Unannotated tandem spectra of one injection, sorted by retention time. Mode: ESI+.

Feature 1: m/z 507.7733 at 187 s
70.0649:39%, 110.0716:16%, 155.0936:9%, 191.0827:5%, 208.1093:6%, 217.1192:68%, 218.1224:7%, 235.1196:7%, 237.1177:7%, 266.1259:21%, 314.1718:100%, 315.1753:17%, 345.1680:12%, 346.1536:10%, 363.1786:17%, 399.7183:10%, 473.2265:7%, 474.2114:12%, 498.7673:22%, 499.2663:17%, 499.7673:7%, 507.7722:77%

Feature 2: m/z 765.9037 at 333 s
70.0644:11%, 120.0807:5%, 127.0866:6%, 155.0815:17%, 183.1491:5%, 229.1547:100%, 230.1129:11%, 230.1589:13%, 244.1292:31%, 244.1650:21%, 245.1314:7%, 302.1501:11%, 326.2082:6%, 337.2225:7%, 357.1112:7%, 365.2183:9%, 376.2230:7%, 440.2503:6%, 530.2966:69%, 531.3001:20%, 594.3231:6%, 747.3361:10%

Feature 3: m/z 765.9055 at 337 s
70.0645:6%, 120.0807:4%, 127.0865:6%, 155.0817:19%, 229.1547:100%, 230.1135:7%, 230.1578:12%, 244.1288:4%, 244.1658:8%, 302.1502:10%, 337.2234:8%, 365.2188:10%, 376.2221:5%, 530.2967:78%, 531.2994:24%, 594.3250:7%

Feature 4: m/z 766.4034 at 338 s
70.0646:7%, 120.0808:4%, 127.0866:7%, 155.0815:19%, 229.1547:100%, 230.1138:7%, 230.1578:11%, 244.1292:4%, 244.1656:10%, 302.1500:9%, 337.2246:8%, 365.2182:9%, 376.2224:6%, 530.2968:79%, 531.3000:24%, 532.3039:4%, 594.3239:8%, 747.3381:4%

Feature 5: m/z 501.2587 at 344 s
70.0646:32%, 120.0805:4%, 133.0605:5%, 136.0756:5%, 155.0814:11%, 183.1493:8%, 213.0872:9%, 230.1136:100%, 231.1167:10%, 233.1288:6%, 261.1236:5%, 337.2231:4%, 501.2588:5%

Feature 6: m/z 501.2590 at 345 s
70.0646:31%, 120.0807:4%, 133.0605:5%, 136.0757:6%, 155.0814:12%, 183.1492:8%, 213.0871:10%, 217.1336:4%, 230.1135:100%, 231.1161:10%, 233.1285:5%, 261.1233:5%, 337.2233:5%, 501.2574:5%

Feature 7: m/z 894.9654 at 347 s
229.1551:1%, 326.2077:4%, 365.2178:1%, 383.2288:4%, 466.2400:2%, 484.2767:3%, 485.2787:2%, 566.3320:2%, 567.3276:2%, 594.3244:2%, 790.4122:8%, 791.4148:4%, 872.4474:3%, 872.9503:3%, 873.4520:2%, 885.9543:1%, 891.4586:3%, 891.5270:2%, 892.4617:6%, 892.5241:4%, 893.4639:3%, 894.9628:100%

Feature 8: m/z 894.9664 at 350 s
229.1551:1%, 326.2077:4%, 365.2188:1%, 383.2288:4%, 453.2447:1%, 466.2406:2%, 484.2774:2%, 485.2789:1%, 566.3312:2%, 567.3315:2%, 594.3256:2%, 790.4130:9%, 791.4167:4%, 872.4481:3%, 872.9499:3%, 873.4518:2%, 891.4591:2%, 891.5283:2%, 892.4644:5%, 892.5245:4%, 893.4642:2%, 894.9634:100%

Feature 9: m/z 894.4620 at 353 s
229.1541:1%, 326.2069:4%, 337.2236:1%, 365.2175:1%, 383.2287:4%, 453.2463:1%, 466.2412:2%, 484.2766:2%, 566.3295:2%, 567.3296:1%, 594.3243:2%, 790.4120:9%, 791.4140:4%, 872.4492:3%, 872.9496:3%, 873.4502:2%, 885.9562:1%, 891.4574:3%, 891.5259:3%, 892.4621:3%, 892.5209:3%, 894.4601:100%

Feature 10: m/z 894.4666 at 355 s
229.1547:1%, 326.2072:3%, 365.2182:1%, 383.2293:4%, 466.2408:1%, 484.2772:1%, 566.3296:1%, 567.3236:1%, 579.3266:1%, 594.3264:1%, 790.4119:9%, 791.4142:3%, 872.4471:3%, 872.9479:3%, 873.4500:1%, 885.9557:1%, 886.4493:1%, 891.4589:3%, 891.5270:2%, 892.4619:2%, 892.5237:3%, 894.4608:100%

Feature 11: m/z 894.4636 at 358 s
326.2072:1%, 466.2401:2%, 579.3246:1%, 790.4130:1%, 872.4480:3%, 872.9484:3%, 873.4497:2%, 873.9536:1%, 885.4557:1%, 885.9523:1%, 886.4547:1%, 892.5195:1%, 894.4612:100%

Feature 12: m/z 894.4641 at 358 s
466.2398:2%, 579.3232:1%, 678.3929:1%, 790.4131:1%, 872.4489:4%, 872.9499:4%, 873.4510:2%, 873.9532:1%, 885.4572:1%, 885.9538:1%, 886.4533:1%, 894.4615:100%

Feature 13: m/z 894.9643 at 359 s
466.2409:2%, 579.3250:1%, 678.3918:1%, 790.4153:1%, 872.4509:5%, 872.9519:4%, 873.4534:2%, 873.9542:1%, 885.4579:1%, 885.9547:1%, 886.4554:1%, 894.9648:100%

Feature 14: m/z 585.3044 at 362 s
70.0644:23%, 116.0701:5%, 127.0864:6%, 133.0608:5%, 155.0814:16%, 169.0977:5%, 183.1490:6%, 213.0867:9%, 217.1331:5%, 230.1138:100%, 231.1169:10%, 245.1289:4%, 283.0435:8%, 337.2241:7%, 576.2795:6%, 585.3018:14%

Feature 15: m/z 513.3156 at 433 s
130.0651:4%, 227.1180:17%, 228.1208:5%, 255.1127:14%, 268.1519:100%, 269.1548:13%, 283.1077:7%

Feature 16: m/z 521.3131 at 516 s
70.0650:5%, 84.0804:16%, 105.0334:55%, 110.0713:17%, 128.0708:4%, 166.0619:5%, 207.1246:6%, 235.1192:92%, 236.1228:9%, 346.0883:4%, 361.0996:4%, 376.0472:6%, 378.0629:18%, 521.3113:100%

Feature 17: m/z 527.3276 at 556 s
256.1696:100%, 257.1731:16%, 272.1647:59%, 273.1679:9%

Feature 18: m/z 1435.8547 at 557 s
246.1494:9%, 271.1696:6%, 272.1653:9%, 283.1695:10%, 290.1750:8%, 295.1692:7%, 361.2523:8%, 377.2480:8%, 379.2631:16%, 387.2314:12%, 405.2424:26%, 423.2527:54%, 424.2559:14%, 624.4045:6%, 642.4144:19%, 643.4182:9%, 686.4042:35%, 687.4085:14%, 718.4294:100%, 719.4330:44%, 720.4367:11%, 1435.8544:30%

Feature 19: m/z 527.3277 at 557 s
256.1696:100%, 257.1729:16%, 272.1645:56%, 273.1680:9%

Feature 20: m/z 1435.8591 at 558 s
246.1490:9%, 272.1653:8%, 283.1693:9%, 290.1757:7%, 295.1695:6%, 361.2525:7%, 377.2474:8%, 379.2634:15%, 387.2318:12%, 405.2424:26%, 406.2469:7%, 423.2531:57%, 424.2562:14%, 624.4044:7%, 642.4150:20%, 643.4186:9%, 686.4041:29%, 687.4081:12%, 718.4301:100%, 719.4334:44%, 720.4371:9%, 1435.8521:26%

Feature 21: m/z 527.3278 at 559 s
256.1697:100%, 257.1731:16%, 272.1646:58%, 273.1682:9%

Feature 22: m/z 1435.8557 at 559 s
246.1489:8%, 272.1651:7%, 283.1693:8%, 290.1749:7%, 295.1698:5%, 361.2531:7%, 377.2473:8%, 379.2632:13%, 387.2317:10%, 405.2419:26%, 406.2462:7%, 423.2528:54%, 424.2563:14%, 624.4050:7%, 642.4146:21%, 643.4187:9%, 686.4048:29%, 687.4080:12%, 718.4303:100%, 719.4337:43%, 720.4368:10%, 1435.8528:24%

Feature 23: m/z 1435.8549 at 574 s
95.0854:12%, 246.1493:11%, 265.1593:5%, 272.1654:11%, 283.1700:10%, 285.1851:7%, 290.1758:11%, 361.2530:11%, 379.2637:28%, 380.2663:7%, 396.2896:8%, 405.2427:10%, 423.2528:21%, 624.4041:8%, 642.4149:39%, 643.4178:15%, 686.4043:17%, 687.4076:7%, 718.4295:100%, 719.4333:45%, 720.4363:10%, 1435.8521:16%

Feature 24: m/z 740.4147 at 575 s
364.1002:4%, 448.2455:10%, 528.3433:3%, 664.3966:70%, 665.3998:28%, 666.4043:6%, 740.4118:100%

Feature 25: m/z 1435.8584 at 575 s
95.0857:10%, 246.1494:9%, 272.1650:10%, 283.1692:9%, 285.1847:7%, 290.1748:11%, 361.2529:12%, 379.2633:29%, 380.2674:6%, 387.2338:5%, 396.2893:9%, 405.2430:10%, 423.2525:19%, 624.4038:7%, 642.4142:39%, 643.4177:16%, 686.4040:15%, 687.4080:7%, 718.4295:100%, 719.4332:45%, 720.4375:10%, 1435.8535:16%

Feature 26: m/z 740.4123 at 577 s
364.0998:3%, 448.2465:14%, 449.2489:3%, 528.3449:3%, 664.3964:60%, 665.3994:25%, 666.4034:6%, 740.4118:100%

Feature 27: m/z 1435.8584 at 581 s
95.0853:12%, 246.1499:10%, 265.1583:8%, 272.1648:21%, 283.1699:9%, 290.1752:19%, 311.1649:6%, 329.1753:6%, 356.2222:14%, 361.2527:7%, 379.2633:14%, 387.2322:9%, 405.2425:20%, 423.2527:35%, 424.2566:9%, 642.4145:14%, 686.4045:13%, 687.4083:6%, 718.4301:100%, 719.4333:44%, 720.4368:9%, 1435.8521:28%

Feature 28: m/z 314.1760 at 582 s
120.0446:8%, 173.0838:10%, 184.0760:35%, 185.0795:9%, 186.0918:19%, 202.0870:47%, 203.0911:8%, 212.0719:24%, 214.0865:9%, 314.1753:100%

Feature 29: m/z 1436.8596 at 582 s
95.0854:12%, 246.1501:8%, 265.1594:8%, 272.1647:20%, 283.1691:10%, 290.1752:18%, 311.1648:6%, 329.1744:7%, 356.2220:18%, 361.2528:6%, 377.2479:6%, 379.2631:13%, 387.2319:10%, 405.2423:20%, 423.2529:40%, 424.2566:11%, 642.4142:11%, 686.4039:13%, 718.4299:100%, 719.4332:46%, 720.4371:12%, 1436.8574:25%

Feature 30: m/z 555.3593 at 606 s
270.1854:100%, 271.1886:17%, 286.1803:86%, 287.1839:15%

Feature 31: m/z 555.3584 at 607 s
270.1855:100%, 271.1888:17%, 286.1803:71%, 287.1838:12%

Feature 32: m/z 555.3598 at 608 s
270.1856:100%, 271.1889:16%, 286.1804:60%, 287.1838:11%

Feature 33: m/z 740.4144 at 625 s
312.1948:7%, 406.2346:6%, 448.2458:92%, 449.2504:23%, 664.3955:60%, 665.3999:21%, 666.4033:5%, 740.4116:100%

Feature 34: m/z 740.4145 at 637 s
123.0656:5%, 176.1054:5%, 206.1162:5%, 312.1940:5%, 314.1735:6%, 430.2351:5%, 448.2456:88%, 449.2499:21%, 450.2585:4%, 664.3961:44%, 665.3993:19%, 666.4053:6%, 740.4111:100%

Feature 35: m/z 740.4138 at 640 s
122.0578:4%, 123.0662:5%, 176.1051:4%, 206.1160:5%, 312.1943:5%, 314.1728:5%, 406.2370:4%, 430.2358:6%, 448.2464:86%, 449.2496:22%, 450.2570:5%, 664.3961:50%, 665.3998:18%, 666.4071:7%, 740.4113:100%

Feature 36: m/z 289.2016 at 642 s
159.0682:100%, 160.0721:14%, 162.0554:20%, 172.0762:22%, 173.0834:27%, 176.0703:9%, 186.0926:20%, 258.0678:17%, 287.1838:68%, 289.2004:47%

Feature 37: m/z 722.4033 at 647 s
432.2508:8%, 510.3364:4%, 646.3865:63%, 647.3900:26%, 648.4014:28%, 649.4083:3%, 722.4016:100%

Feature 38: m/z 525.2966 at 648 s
120.0446:100%, 121.0478:7%, 125.0963:19%, 138.0551:5%, 262.1444:23%, 263.1479:4%, 264.1598:7%

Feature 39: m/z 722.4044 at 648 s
206.1164:3%, 432.2511:4%, 510.3341:4%, 646.3870:65%, 647.3905:25%, 648.4008:19%, 722.4017:100%

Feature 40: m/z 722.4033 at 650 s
123.0661:2%, 176.1054:2%, 206.1156:3%, 432.2515:6%, 510.3347:4%, 646.3873:51%, 647.3897:20%, 648.4004:17%, 649.4050:2%, 722.4025:100%

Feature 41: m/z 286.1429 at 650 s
86.0962:6%, 120.0446:6%, 146.0608:10%, 158.0616:6%, 159.0694:15%, 162.0560:5%, 172.0764:8%, 173.0842:31%, 174.0552:6%, 174.0879:6%, 175.0632:22%, 176.0697:7%, 184.0758:40%, 185.0798:8%, 186.0914:7%, 187.0959:5%, 198.0918:15%, 199.0986:9%, 200.1065:7%, 284.1256:24%, 284.2023:100%, 286.1422:45%

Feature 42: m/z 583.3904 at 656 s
284.2013:100%, 285.2046:19%, 300.1962:58%, 301.1996:11%

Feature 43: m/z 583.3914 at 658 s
284.2015:100%, 285.2047:19%, 300.1962:62%, 301.1994:11%

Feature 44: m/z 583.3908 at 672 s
284.2014:100%, 285.2047:17%, 300.1964:56%, 301.1998:10%

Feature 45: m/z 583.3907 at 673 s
284.2014:100%, 285.2047:19%, 300.1965:56%, 301.2001:10%

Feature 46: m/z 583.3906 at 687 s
284.2014:100%, 285.2051:18%, 286.2169:7%, 300.1964:56%, 301.1996:9%

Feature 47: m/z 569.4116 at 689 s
284.2019:100%, 285.2052:21%, 286.2174:88%, 287.2209:12%

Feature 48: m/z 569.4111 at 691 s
284.2014:100%, 285.2048:23%, 286.2170:82%, 287.2206:11%

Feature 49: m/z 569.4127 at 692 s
284.2015:100%, 285.2050:23%, 286.2169:71%, 287.2206:10%

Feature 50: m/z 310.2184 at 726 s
144.0815:4%, 172.0755:7%, 173.0844:36%, 174.0873:7%, 184.0763:12%, 186.0920:4%, 197.0839:25%, 198.0927:22%, 210.0919:8%, 211.0987:10%, 212.1060:4%, 224.1084:11%, 225.1138:4%, 310.2176:100%

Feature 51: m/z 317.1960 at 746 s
134.0614:32%, 146.0606:13%, 160.0759:11%, 173.0845:23%, 188.0713:24%, 189.0785:76%, 190.0831:12%, 198.0918:8%, 200.0710:18%, 202.0871:29%, 203.0932:13%, 213.0791:52%, 214.0871:100%, 215.0932:29%, 226.0869:14%, 227.0947:39%, 228.1021:39%, 229.1067:10%, 242.1178:35%, 298.1803:60%, 299.1856:14%, 317.1947:68%

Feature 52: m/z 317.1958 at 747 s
134.0606:29%, 146.0608:12%, 160.0755:8%, 173.0859:12%, 188.0717:19%, 189.0794:84%, 190.0834:15%, 198.0922:9%, 200.0708:17%, 202.0869:24%, 203.0931:9%, 213.0790:41%, 214.0868:100%, 215.0922:28%, 226.0875:13%, 227.0943:37%, 228.1020:39%, 229.1086:8%, 242.1180:29%, 298.1812:60%, 299.1839:11%, 317.1948:55%

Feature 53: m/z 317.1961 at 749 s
134.0602:35%, 146.0605:16%, 160.0782:10%, 173.0846:10%, 188.0719:27%, 189.0793:81%, 190.0819:12%, 198.0921:11%, 200.0712:17%, 202.0876:23%, 203.0928:10%, 213.0792:51%, 214.0865:100%, 215.0930:31%, 226.0879:14%, 227.0945:40%, 228.1017:34%, 229.1083:9%, 242.1178:30%, 298.1809:58%, 299.1860:15%, 317.1949:63%

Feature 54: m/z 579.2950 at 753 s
120.0448:29%, 153.1279:5%, 290.1758:10%, 301.1417:100%, 302.1452:15%

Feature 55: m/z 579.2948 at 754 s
120.0447:36%, 153.1284:7%, 290.1763:12%, 301.1418:100%, 302.1454:15%

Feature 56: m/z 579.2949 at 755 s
120.0447:40%, 153.1281:8%, 290.1756:12%, 301.1414:100%, 302.1449:15%

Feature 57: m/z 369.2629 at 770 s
174.0896:3%, 216.1014:4%, 227.1295:5%, 244.0979:7%, 369.2618:100%

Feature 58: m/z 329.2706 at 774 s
75.0441:11%, 83.0858:11%, 91.0546:13%, 97.1016:12%, 118.0673:10%, 120.0445:29%, 130.0649:8%, 144.0812:15%, 172.0758:29%, 173.0846:26%, 174.0910:13%, 176.0707:11%, 184.0778:13%, 186.0933:11%, 189.0796:9%, 198.0927:28%, 212.1091:10%, 329.2692:100%

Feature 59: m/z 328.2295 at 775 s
75.0443:4%, 83.0857:5%, 120.0446:8%, 144.0812:6%, 172.0765:7%, 173.0839:14%, 174.0912:6%, 176.0711:4%, 184.0759:6%, 186.0921:4%, 198.0933:8%, 328.2280:100%

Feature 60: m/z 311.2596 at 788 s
144.0816:8%, 172.0766:4%, 173.0841:100%, 174.0895:9%, 184.0760:7%, 186.0924:22%, 187.0994:7%, 198.0926:7%, 200.1078:5%

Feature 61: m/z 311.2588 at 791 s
144.0815:9%, 173.0842:100%, 174.0889:9%, 184.0763:8%, 186.0928:20%, 187.0990:6%, 198.0919:5%, 200.1080:6%, 311.2559:7%

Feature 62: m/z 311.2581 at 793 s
144.0810:6%, 173.0844:100%, 174.0901:11%, 184.0767:7%, 186.0920:20%, 187.0998:5%, 198.0920:9%, 200.1092:5%, 311.2561:12%

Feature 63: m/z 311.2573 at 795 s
144.0811:10%, 173.0843:100%, 174.0904:8%, 184.0765:8%, 186.0918:21%, 187.1000:6%, 198.0921:5%, 200.1079:6%, 311.2573:17%

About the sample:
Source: Burkholderia thailandensis
Instrument: impact II
Material: bacterial culture extract
